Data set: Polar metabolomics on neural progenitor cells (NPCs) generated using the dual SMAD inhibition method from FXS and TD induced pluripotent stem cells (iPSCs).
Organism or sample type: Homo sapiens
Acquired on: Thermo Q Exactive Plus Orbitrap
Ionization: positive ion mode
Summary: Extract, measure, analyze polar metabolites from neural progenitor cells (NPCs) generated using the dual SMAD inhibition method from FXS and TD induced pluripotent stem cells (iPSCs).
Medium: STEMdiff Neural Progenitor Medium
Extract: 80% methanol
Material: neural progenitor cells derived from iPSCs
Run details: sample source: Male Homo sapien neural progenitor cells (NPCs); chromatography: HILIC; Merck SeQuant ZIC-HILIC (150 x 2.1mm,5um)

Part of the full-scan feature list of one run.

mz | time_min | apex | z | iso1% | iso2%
146.118 | 7.10 | 4.3e7 | 1 | 0 | -
87.045 | 7.10 | 4.1e6 | 1 | 5 | -
147.121 | 7.10 | 3.3e6 | 1 | 3 | -
89.108 | 7.10 | 5.8e5 | - | - | -
72.081 | 7.13 | 2.4e6 | - | - | -
147.022 | 7.13 | 2.4e6 | - | - | -
173.092 | 7.13 | 1.7e6 | 1 | 8 | -
100.112 | 7.13 | 9.1e5 | - | - | -
164.067 | 7.13 | 6.1e5 | - | - | -
123.041 | 7.15 | 9.6e5 | - | - | -
385.129 | 7.15 | 6.7e5 | 1 | 13 | -
203.053 | 7.18 | 6.1e5 | - | - | -
146.165 | 7.20 | 7.2e5 | 1 | 9 | -
147.022 | 7.22 | 3.9e6 | 1 | 5 | 5
166.053 | 7.22 | 9.3e5 | 1 | 6 | -
269.040 | 7.30 | 8.2e5 | - | - | -
247.058 | 7.32 | 2.1e6 | 1 | 6 | -
123.056 | 7.34 | 3.6e6 | - | - | -
255.101 | 7.34 | 6.8e5 | - | - | -
344.091 | 7.34 | 6.0e5 | 1 | 13 | -
205.068 | 7.37 | 2.9e6 | 1 | 6 | -
130.159 | 7.37 | 2.0e6 | - | - | -
304.086 | 7.46 | 1.3e6 | 1 | 6 | -
287.060 | 7.46 | 1.0e6 | 1 | 4 | -
322.107 | 7.49 | 7.9e5 | 1 | 11 | -
183.086 | 7.53 | 1.1e6 | - | - | -
219.098 | 7.53 | 9.5e5 | 1 | 10 | -
713.067 | 7.56 | 7.4e5 | 1 | 10 | 81
711.070 | 7.56 | 6.7e5 | - | - | -
142.050 | 7.58 | 1.6e6 | 1 | 8 | -
401.159 | 7.58 | 6.3e5 | 1 | 14 | -
178.071 | 7.61 | 9.5e7 | 1 | 6 | 1
114.055 | 7.61 | 3.6e6 | 1 | 5 | -
160.060 | 7.61 | 3.6e6 | 1 | 7 | -
132.066 | 7.61 | 3.4e6 | 1 | 4 | -
252.108 | 7.61 | 3.1e6 | 1 | 10 | -
96.045 | 7.61 | 3.0e6 | 1 | 5 | -
274.092 | 7.61 | 2.2e6 | 1 | 10 | -
282.118 | 7.61 | 1.8e6 | 1 | 12 | -
302.071 | 7.61 | 1.6e6 | - | - | -
308.091 | 7.61 | 1.1e6 | 1 | 12 | 5
239.139 | 7.61 | 1.0e6 | 1 | 17 | -
200.053 | 7.61 | 9.9e5 | - | - | -
212.095 | 7.63 | 1.9e7 | 1 | 8 | 4
247.140 | 7.63 | 2.0e6 | 1 | 11 | -
310.113 | 7.63 | 1.3e6 | 1 | 9 | -
222.035 | 7.63 | 1.3e6 | 1 | 8 | -
380.112 | 7.63 | 8.3e5 | 1 | 16 | -
292.103 | 7.63 | 6.5e5 | - | - | -
205.068 | 7.65 | 1.3e6 | - | - | -
123.055 | 7.68 | 3.2e6 | - | - | -
332.095 | 7.72 | 7.9e5 | 1 | 15 | -
250.051 | 7.72 | 5.7e5 | - | - | -
72.081 | 7.75 | 2.4e6 | - | - | -
162.076 | 7.75 | 1.8e6 | 1 | 6 | -
234.077 | 7.75 | 1.7e6 | 1 | 10 | 5
144.066 | 7.75 | 8.4e5 | - | - | -
89.108 | 7.75 | 6.4e5 | - | - | -
74.097 | 7.77 | 3.4e6 | - | - | -
120.066 | 7.80 | 3.1e7 | 1 | 4 | -
102.055 | 7.80 | 5.7e6 | 1 | 5 | -
74.061 | 7.80 | 5.2e6 | 1 | 4 | -
113.108 | 7.80 | 1.5e6 | - | - | -
217.062 | 7.80 | 1.5e6 | - | - | -
195.080 | 7.80 | 1.2e6 | - | - | -
335.095 | 7.80 | 7.8e5 | 1 | 13 | -
129.066 | 7.82 | 2.4e6 | - | - | -
132.070 | 7.82 | 1.1e6 | - | - | -
666.132 | 7.82 | 1.1e6 | 1 | 23 | -
164.029 | 7.82 | 8.4e5 | - | - | -
133.074 | 7.84 | 2.7e6 | - | - | -
90.055 | 7.87 | 1.1e7 | - | - | -
104.107 | 7.87 | 1.1e6 | - | - | -
132.083 | 7.89 | 1.5e6 | - | - | -
132.060 | 7.89 | 1.1e6 | - | - | -
132.091 | 7.89 | 9.7e5 | - | - | -
133.074 | 7.91 | 5.4e6 | 1 | 3 | -
132.077 | 7.94 | 4.9e8 | 1 | 4 | -
90.055 | 7.94 | 3.6e7 | 1 | 4 | 1
83.061 | 7.94 | 6.0e6 | 1 | 6 | -
280.092 | 7.94 | 5.3e6 | 1 | 8 | -
114.066 | 7.94 | 2.6e6 | 1 | 6 | -
263.146 | 7.94 | 1.2e6 | 1 | 9 | -
296.066 | 7.94 | 9.2e5 | - | - | -
336.087 | 7.94 | 7.4e5 | - | - | -
284.106 | 7.94 | 5.9e5 | - | - | -
258.110 | 7.96 | 9.6e7 | 1 | 9 | 1
104.107 | 7.96 | 2.3e6 | 1 | 5 | -
106.087 | 7.96 | 1.1e6 | - | - | -
362.083 | 7.96 | 1.0e6 | 1 | 12 | -
90.055 | 7.98 | 4.1e7 | 1 | 3 | -
123.055 | 7.98 | 2.8e6 | - | - | -
130.063 | 7.98 | 7.9e5 | - | - | -
129.066 | 8.01 | 9.2e7 | 1 | 6 | -
178.071 | 8.01 | 2.3e7 | 1 | 6 | 1
133.074 | 8.01 | 3.6e6 | - | - | -
405.209 | 8.01 | 1.3e6 | 1 | 20 | -
114.055 | 8.01 | 8.4e5 | - | - | -
160.060 | 8.01 | 7.8e5 | - | - | -
96.045 | 8.01 | 6.5e5 | - | - | -
133.080 | 8.03 | 7.8e6 | - | - | -
309.129 | 8.03 | 6.9e6 | 1 | 12 | 3
348.070 | 8.03 | 3.1e6 | 1 | 12 | -
331.111 | 8.03 | 2.6e6 | 1 | 11 | -
131.118 | 8.03 | 1.2e6 | - | - | -
86.097 | 8.03 | 9.3e5 | - | - | -
222.035 | 8.03 | 5.8e5 | - | - | -
156.077 | 8.05 | 1.2e7 | 1 | 7 | -
72.081 | 8.05 | 2.4e6 | - | - | -
110.072 | 8.05 | 2.2e6 | - | - | -
130.159 | 8.05 | 1.9e6 | - | - | -
84.045 | 8.08 | 2.1e7 | - | - | -
84.045 | 8.13 | 6.0e7 | - | - | -
101.071 | 8.13 | 6.4e6 | - | - | -
147.081 | 8.13 | 2.4e6 | - | - | -
170.058 | 8.13 | 1.3e6 | - | - | -
144.982 | 8.13 | 6.7e5 | - | - | -
272.079 | 8.13 | 5.8e5 | - | - | -
74.097 | 8.15 | 3.9e6 | - | - | -
332.561 | 8.15 | 2.8e6 | 2 | 25 | -
229.118 | 8.15 | 1.5e6 | 1 | 13 | -
147.058 | 8.15 | 1.0e6 | - | - | -
130.035 | 8.15 | 9.1e5 | - | - | -
92.017 | 8.15 | 7.0e5 | - | - | -
147.092 | 8.15 | 6.5e5 | - | - | -
278.065 | 8.15 | 6.3e5 | - | - | -
110.027 | 8.17 | 9.7e6 | 1 | 3 | 6
664.116 | 8.17 | 9.4e6 | 1 | 26 | 8
88.076 | 8.17 | 3.0e6 | - | - | -
686.098 | 8.17 | 1.3e6 | 1 | 29 | -
147.076 | 8.20 | 5.2e8 | 1 | 0 | 1
130.050 | 8.20 | 4.0e8 | 1 | 0 | 1
84.045 | 8.20 | 7.7e7 | 1 | 5 | -
131.053 | 8.20 | 2.2e7 | 1 | 2 | 5
171.076 | 8.20 | 1.7e7 | 1 | 7 | -
146.093 | 8.20 | 2.1e6 | - | - | -
173.092 | 8.20 | 7.5e5 | - | - | -
144.982 | 8.20 | 7.2e5 | - | - | -
92.037 | 8.20 | 7.1e5 | - | - | -
148.080 | 8.22 | 3.1e7 | 1 | 2 | 1
101.071 | 8.22 | 8.6e6 | 1 | 5 | -
148.073 | 8.22 | 4.0e6 | 1 | 7 | -
123.055 | 8.22 | 3.7e6 | - | - | -
102.055 | 8.22 | 2.1e6 | - | - | -
126.022 | 8.22 | 6.1e5 | - | - | -
84.045 | 8.24 | 7.2e7 | 1 | 5 | -
147.083 | 8.24 | 2.9e6 | - | - | -
130.054 | 8.24 | 2.3e6 | - | - | -
151.048 | 8.24 | 1.9e6 | - | - | -
147.085 | 8.24 | 1.1e6 | - | - | -
315.115 | 8.24 | 5.7e5 | - | - | -
169.058 | 8.29 | 1.4e7 | 1 | 7 | -
131.118 | 8.29 | 6.5e6 | - | - | -
185.032 | 8.29 | 1.4e6 | - | - | -
152.032 | 8.29 | 1.1e6 | - | - | -
191.040 | 8.29 | 9.9e5 | - | - | -
146.165 | 8.31 | 1.1e6 | - | - | -
104.107 | 8.31 | 7.8e5 | - | - | -
147.095 | 8.31 | 7.0e5 | - | - | -
365.105 | 8.34 | 8.6e5 | - | - | -
87.056 | 8.34 | 6.3e5 | - | - | -
133.061 | 8.36 | 6.0e6 | 1 | 5 | -
155.043 | 8.36 | 1.6e6 | - | - | -
212.053 | 8.36 | 5.9e5 | - | - | -
190.071 | 8.38 | 3.6e6 | 1 | 8 | -
104.071 | 8.38 | 1.2e6 | - | - | -
172.060 | 8.38 | 7.7e5 | - | - | -
473.120 | 8.38 | 6.7e5 | - | - | -
352.055 | 8.38 | 6.3e5 | - | - | -
90.055 | 8.41 | 2.9e6 | 1 | 5 | -
361.183 | 8.43 | 2.2e6 | 1 | 13 | -
113.108 | 8.45 | 2.1e6 | - | - | -
111.092 | 8.45 | 1.1e6 | - | - | -
179.049 | 8.48 | 2.2e6 | 1 | 6 | 6
233.059 | 8.48 | 9.6e5 | 1 | 11 | -
86.061 | 8.48 | 7.5e5 | - | - | -
308.091 | 8.50 | 1.5e8 | 1 | 11 | 4
330.073 | 8.50 | 1.7e7 | 1 | 12 | 4
74.097 | 8.50 | 3.9e6 | - | - | -
104.071 | 8.50 | 2.5e6 | 1 | 6 | -
615.175 | 8.50 | 2.0e6 | 1 | 26 | 9
87.045 | 8.50 | 1.9e6 | - | - | -
152.049 | 8.50 | 1.9e6 | - | - | -
346.047 | 8.53 | 3.2e6 | 1 | 10 | -
76.040 | 8.53 | 1.8e6 | - | - | -
637.158 | 8.53 | 1.1e6 | 1 | 22 | -
113.108 | 8.55 | 1.9e6 | - | - | -
88.076 | 8.57 | 2.9e6 | 1 | 7 | -
110.072 | 8.57 | 2.2e6 | - | - | -
130.159 | 8.57 | 2.0e6 | - | - | -
118.057 | 8.57 | 1.6e6 | - | - | -
425.145 | 8.57 | 1.6e6 | 1 | 16 | -
76.040 | 8.60 | 2.8e6 | - | - | -
101.035 | 8.60 | 2.7e6 | - | - | -
106.050 | 8.60 | 1.7e6 | - | - | -
245.113 | 8.60 | 7.2e5 | - | - | -
118.061 | 8.62 | 2.3e8 | 1 | 0 | 1
148.060 | 8.62 | 1.9e8 | 1 | 6 | 1
84.045 | 8.62 | 3.0e7 | 1 | 5 | -
102.055 | 8.62 | 1.0e7 | 1 | 5 | -
119.058 | 8.62 | 2.5e6 | - | - | -
86.097 | 8.62 | 2.0e6 | - | - | -
329.149 | 8.62 | 1.9e6 | 1 | 9 | -
513.140 | 8.62 | 1.7e6 | 1 | 20 | -
100.051 | 8.62 | 1.1e6 | - | - | -
149.057 | 8.62 | 7.2e5 | - | - | -
85.029 | 8.62 | 5.8e5 | - | - | -
131.034 | 8.62 | 5.7e5 | - | - | -
119.065 | 8.64 | 8.1e6 | 1 | 15 | -
399.144 | 8.64 | 7.1e6 | 1 | 17 | 4
74.097 | 8.64 | 4.1e6 | - | - | -
238.045 | 8.64 | 8.4e5 | - | - | -
301.127 | 8.67 | 1.2e7 | 1 | 9 | -
262.050 | 8.67 | 1.0e7 | - | - | -
216.063 | 8.67 | 4.7e6 | - | - | -
222.029 | 8.67 | 1.4e6 | - | - | -
184.100 | 8.67 | 1.2e6 | - | - | -
184.048 | 8.67 | 1.1e6 | - | - | -
421.111 | 8.67 | 6.6e5 | - | - | -
184.087 | 8.69 | 1.3e6 | - | - | -
399.129 | 8.69 | 8.3e5 | - | - | -
395.161 | 8.69 | 7.4e5 | - | - | -
176.055 | 8.71 | 4.0e6 | - | - | -
158.045 | 8.71 | 1.6e6 | - | - | -
182.864 | 8.71 | 7.3e5 | - | - | -
185.293 | 8.71 | 7.1e5 | - | - | -
184.073 | 8.74 | 8.6e8 | 1 | 5 | 1
185.071 | 8.74 | 3.5e6 | 1 | 6 | -
125.000 | 8.74 | 2.8e6 | - | - | -
381.103 | 8.74 | 8.9e5 | - | - | -
367.139 | 8.76 | 9.9e7 | 1 | 11 | 2
206.055 | 8.76 | 7.0e6 | - | - | -
389.121 | 8.76 | 2.7e6 | - | - | -
550.205 | 8.76 | 1.9e6 | 1 | 19 | -
98.984 | 8.76 | 1.3e6 | - | - | -
378.124 | 8.76 | 1.0e6 | 2 | 31 | -
582.210 | 8.76 | 7.3e5 | 1 | 26 | -
264.047 | 8.76 | 6.1e5 | - | - | -
427.106 | 8.78 | 4.5e6 | 1 | 15 | -
162.076 | 8.78 | 3.0e6 | - | - | -
184.062 | 8.78 | 2.0e6 | - | - | -
144.066 | 8.78 | 1.1e6 | - | - | -
104.107 | 8.78 | 1.0e6 | - | - | -
184.055 | 8.78 | 8.1e5 | - | - | -
184.152 | 8.81 | 6.9e5 | - | - | -
134.045 | 8.83 | 4.8e6 | 1 | 5 | -
88.040 | 8.83 | 1.1e6 | - | - | -
123.055 | 8.85 | 3.2e6 | - | - | -
74.097 | 8.92 | 4.7e6 | - | - | -
330.073 | 8.92 | 6.2e5 | - | - | -
113.108 | 8.95 | 2.3e6 | - | - | -
130.159 | 8.95 | 1.8e6 | - | - | -
130.050 | 8.97 | 4.1e6 | - | - | -
428.036 | 8.97 | 2.2e6 | 1 | 12 | -
310.113 | 8.97 | 8.5e5 | - | - | -
470.144 | 9.00 | 6.0e5 | 1 | 17 | -
489.114 | 9.02 | 1.2e6 | 1 | 15 | -
234.025 | 9.02 | 8.7e5 | - | - | -
216.014 | 9.02 | 7.7e5 | - | - | -
395.109 | 9.04 | 2.3e6 | 1 | 9 | -
123.041 | 9.04 | 1.1e6 | - | - | -
212.043 | 9.07 | 3.9e7 | 1 | 4 | 1
423.078 | 9.07 | 4.5e6 | 1 | 9 | 2
132.077 | 9.07 | 2.8e6 | - | - | -
290.020 | 9.07 | 9.3e5 | - | - | -
115.123 | 9.07 | 9.1e5 | - | - | -
245.113 | 9.09 | 1.2e6 | 1 | 13 | -
114.066 | 9.09 | 1.1e6 | - | - | -
405.009 | 9.09 | 6.2e5 | 1 | 11 | -
204.087 | 9.11 | 3.8e6 | 1 | 8 | -
192.032 | 9.11 | 3.4e6 | 1 | 7 | 5
608.088 | 9.11 | 3.3e6 | 1 | 18 | 6
138.055 | 9.11 | 1.6e6 | 1 | 9 | -
146.027 | 9.11 | 1.0e6 | - | - | -
282.118 | 9.14 | 6.3e5 | 1 | 18 | -
630.071 | 9.19 | 8.3e5 | 1 | 23 | -
74.097 | 9.21 | 5.0e6 | - | - | -
86.097 | 9.21 | 1.9e6 | - | - | -
115.123 | 9.21 | 1.0e6 | - | - | -
231.097 | 9.26 | 1.2e6 | 1 | 9 | -
330.073 | 9.26 | 8.6e5 | 1 | 11 | -
156.077 | 9.28 | 6.9e6 | - | - | -
110.072 | 9.28 | 1.4e6 | 1 | 6 | -
146.165 | 9.28 | 8.7e5 | - | - | -
164.008 | 9.33 | 1.9e6 | - | - | -
100.112 | 9.33 | 8.6e5 | - | - | -
343.012 | 9.33 | 5.9e5 | - | - | -
283.045 | 9.35 | 4.7e6 | 1 | 4 | 2
305.027 | 9.35 | 1.3e6 | 1 | 7 | -
424.064 | 9.35 | 8.7e5 | - | - | -
142.026 | 9.38 | 1.4e7 | 1 | 2 | 1
115.123 | 9.40 | 9.4e5 | - | - | -
502.945 | 9.45 | 6.4e5 | - | - | -
204.087 | 9.45 | 6.0e5 | 1 | 7 | -
74.097 | 9.47 | 5.1e6 | - | - | -
459.902 | 9.47 | 1.3e6 | 1 | 6 | -
416.860 | 9.52 | 2.0e6 | 1 | 5 | -
335.073 | 9.54 | 1.8e6 | 1 | 10 | -
336.894 | 9.54 | 1.1e6 | - | - | -
438.842 | 9.54 | 8.1e5 | - | - | -
223.075 | 9.66 | 1.0e7 | 1 | 7 | 5
104.107 | 9.69 | 5.8e6 | - | - | -
245.056 | 9.69 | 6.5e5 | 1 | 7 | -
447.067 | 9.73 | 1.0e6 | 1 | 11 | -
324.059 | 9.73 | 7.9e5 | 1 | 12 | -
310.113 | 9.76 | 2.9e6 | 1 | 13 | 2
131.118 | 9.81 | 5.8e6 | 1 | 7 | -
114.092 | 9.81 | 2.3e6 | 1 | 7 | -
104.107 | 9.83 | 1.7e7 | - | - | -
198.027 | 9.88 | 1.5e7 | 1 | 3 | 1
88.076 | 9.88 | 3.1e6 | - | - | -
220.009 | 9.88 | 1.1e6 | - | - | -
395.047 | 9.88 | 6.5e5 | - | - | -
90.092 | 9.88 | 6.2e5 | - | - | -
105.111 | 9.90 | 1.0e6 | - | - | -
508.003 | 9.92 | 6.1e6 | 1 | 13 | 4
405.009 | 9.95 | 2.9e6 | 1 | 10 | 3
422.036 | 9.95 | 1.5e6 | 1 | 9 | -
529.970 | 9.95 | 1.2e6 | 1 | 25 | 16
584.088 | 9.95 | 9.2e5 | 1 | 19 | 7
570.999 | 9.95 | 6.1e5 | 1 | 22 | 14
337.171 | 9.97 | 1.1e6 | 1 | 10 | -
115.123 | 9.97 | 1.0e6 | - | - | -
136.062 | 9.97 | 8.3e5 | 1 | 6 | -
291.130 | 10.02 | 4.1e6 | 1 | 11 | 1
191.066 | 10.02 | 5.8e5 | - | - | -
265.111 | 10.04 | 6.6e6 | - | - | -
205.154 | 10.07 | 6.1e5 | 1 | 12 | -
122.071 | 10.14 | 1.7e6 | - | - | -
266.115 | 10.14 | 8.4e5 | 1 | 6 | -
144.048 | 10.16 | 6.3e5 | - | - | -
305.098 | 10.28 | 2.5e7 | 1 | 12 | 2
350.155 | 10.28 | 2.1e7 | 1 | 14 | 2
148.060 | 10.28 | 7.7e6 | 1 | 5 | 1
327.080 | 10.28 | 6.8e6 | 1 | 12 | 2
74.097 | 10.28 | 5.0e6 | - | - | -
631.170 | 10.28 | 1.6e6 | 1 | 27 | 8
343.053 | 10.28 | 1.3e6 | 1 | 11 | 8
84.045 | 10.28 | 1.2e6 | 1 | 5 | -
287.087 | 10.28 | 7.8e5 | 1 | 14 | -
336.140 | 10.45 | 6.2e5 | 1 | 17 | -
242.642 | 10.52 | 8.2e5 | - | - | -
142.948 | 10.55 | 7.3e5 | - | - | -
74.097 | 10.62 | 5.5e6 | - | - | -
238.038 | 10.62 | 6.5e5 | - | - | -
203.150 | 10.71 | 1.6e6 | 1 | 9 | -
156.077 | 10.74 | 2.1e6 | - | - | -
613.159 | 10.76 | 1.2e7 | 1 | 26 | 10
74.097 | 10.76 | 5.1e6 | - | - | -
307.083 | 10.76 | 2.7e6 | 2 | 24 | -
635.141 | 10.76 | 2.1e6 | 1 | 25 | 9
277.103 | 10.76 | 7.6e5 | 1 | 11 | -
263.087 | 10.83 | 8.1e5 | 1 | 12 | -
249.071 | 10.88 | 2.4e6 | 1 | 10 | -
271.053 | 10.88 | 6.0e5 | 1 | 8 | -
484.975 | 10.93 | 1.2e6 | 1 | 13 | 4
502.002 | 10.95 | 6.9e5 | 1 | 10 | -
215.016 | 11.05 | 1.4e6 | 1 | 7 | -
100.112 | 11.07 | 1.2e6 | - | - | -
322.992 | 11.12 | 1.5e6 | 1 | 8 | -
362.985 | 11.12 | 7.8e5 | 1 | 7 | -
239.106 | 11.24 | 9.0e5 | - | - | -
132.077 | 11.24 | 6.1e5 | - | - | -
74.097 | 11.29 | 5.8e6 | - | - | -
189.160 | 11.41 | 3.5e6 | 1 | 11 | -
88.076 | 11.53 | 3.2e6 | - | - | -
424.102 | 11.56 | 6.8e5 | 1 | 18 | -
116.071 | 11.63 | 1.8e6 | - | - | -
133.097 | 11.63 | 1.2e6 | 1 | 6 | -
142.948 | 11.70 | 7.0e5 | - | - | -
74.097 | 11.75 | 6.3e6 | - | - | -
74.097 | 11.99 | 5.9e6 | - | - | -
74.097 | 12.21 | 6.4e6 | - | - | -
74.097 | 12.33 | 7.6e6 | - | - | -
72.081 | 12.33 | 2.1e6 | - | - | -
115.123 | 12.33 | 1.3e6 | - | - | -
128.954 | 12.33 | 7.4e5 | - | - | -
87.092 | 12.33 | 7.3e5 | - | - | -
251.160 | 12.37 | 3.8e6 | 1 | 10 | 1
325.160 | 12.37 | 9.2e5 | 1 | 14 | -
138.074 | 12.45 | 2.8e6 | 1 | 4 | -
137.071 | 12.47 | 3.6e7 | 1 | 0 | -
131.118 | 12.47 | 1.3e6 | - | - | -
132.077 | 12.49 | 7.5e5 | - | - | -
239.106 | 12.49 | 6.4e5 | - | - | -
344.058 | 12.59 | 1.3e7 | 1 | 11 | 2
360.032 | 12.59 | 2.1e6 | 1 | 11 | 7
366.040 | 12.59 | 6.7e5 | - | - | -
96.081 | 12.59 | 5.8e5 | - | - | -
322.076 | 12.61 | 2.4e7 | 1 | 12 | 2
367.134 | 12.61 | 1.3e7 | 1 | 14 | 3
74.097 | 12.61 | 7.1e6 | - | - | -
246.181 | 12.61 | 2.6e6 | 1 | 12 | -
665.128 | 12.61 | 2.5e6 | 1 | 27 | 6
304.066 | 12.61 | 2.2e6 | 1 | 11 | -
276.071 | 12.61 | 6.4e5 | - | - | -
147.113 | 12.66 | 1.1e7 | 1 | 7 | -
130.086 | 12.66 | 5.6e6 | 1 | 6 | -
84.081 | 12.68 | 2.0e6 | 1 | 6 | -
87.045 | 12.68 | 1.5e6 | - | - | -
